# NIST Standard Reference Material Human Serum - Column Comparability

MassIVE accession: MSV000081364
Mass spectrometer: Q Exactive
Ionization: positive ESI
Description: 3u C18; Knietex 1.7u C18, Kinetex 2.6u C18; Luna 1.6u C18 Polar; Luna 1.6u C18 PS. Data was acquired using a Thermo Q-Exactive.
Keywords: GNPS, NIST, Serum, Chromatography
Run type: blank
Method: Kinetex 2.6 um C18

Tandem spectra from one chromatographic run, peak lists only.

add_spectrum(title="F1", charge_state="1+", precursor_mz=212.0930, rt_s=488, data=[(212.096, 100), (205.883, 14), (88.953, 12), (88.076, 11), (197.095, 11)])

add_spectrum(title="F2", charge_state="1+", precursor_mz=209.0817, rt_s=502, data=[(84.960, 100), (209.082, 51), (143.997, 41), (102.970, 27), (125.986, 14), (120.981, 13), (149.059, 11), (91.927, 4), (117.959, 4), (162.008, 4)])

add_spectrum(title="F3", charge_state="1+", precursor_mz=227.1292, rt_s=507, data=[(90.977, 100), (227.130, 56), (163.965, 9), (119.976, 8), (117.980, 6), (158.965, 6), (114.956, 4)])

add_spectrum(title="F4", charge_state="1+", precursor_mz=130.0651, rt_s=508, data=[(87.004, 100), (113.964, 35), (96.009, 15), (130.065, 6), (77.999, 4), (86.006, 4), (112.967, 3), (59.061, 3), (84.081, 2), (111.968, 2)])

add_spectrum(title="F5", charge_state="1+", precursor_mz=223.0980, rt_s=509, data=[(113.964, 100), (159.969, 96), (141.959, 70), (223.098, 55), (131.974, 49), (155.975, 48), (200.972, 34), (177.956, 32), (156.983, 14), (158.972, 7)])

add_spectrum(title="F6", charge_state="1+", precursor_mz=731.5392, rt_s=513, data=[(184.073, 100), (86.096, 11), (185.077, 11), (125.000, 5), (60.081, 3), (186.077, 2), (104.107, 1), (87.100, 1)])

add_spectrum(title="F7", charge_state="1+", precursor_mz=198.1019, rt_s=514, data=[(198.102, 100), (181.115, 52), (169.079, 8), (74.097, 7), (155.033, 4), (125.892, 3), (104.078, 3)])

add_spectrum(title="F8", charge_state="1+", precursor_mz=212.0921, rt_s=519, data=[(212.093, 100), (185.082, 9), (88.076, 5), (89.060, 5), (171.066, 5), (195.066, 5), (133.086, 4)])

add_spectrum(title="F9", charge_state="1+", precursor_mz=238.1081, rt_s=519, data=[(238.109, 100), (89.060, 25), (219.824, 8), (227.077, 7), (79.959, 6), (111.921, 6)])

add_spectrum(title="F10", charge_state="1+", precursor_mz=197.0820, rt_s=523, data=[(197.082, 100), (170.071, 8), (113.964, 7), (91.927, 7), (131.973, 6), (134.080, 5), (157.064, 4), (136.047, 4), (96.065, 3), (61.055, 3)])

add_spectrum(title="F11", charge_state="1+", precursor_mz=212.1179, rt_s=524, data=[(212.118, 100), (185.082, 10), (133.086, 8), (172.074, 8), (207.772, 8), (89.060, 7), (88.953, 7), (195.050, 7), (194.991, 7), (50.923, 6)])

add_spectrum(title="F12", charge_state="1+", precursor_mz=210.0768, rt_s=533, data=[(210.078, 100), (210.103, 49), (209.083, 29), (209.107, 11)])
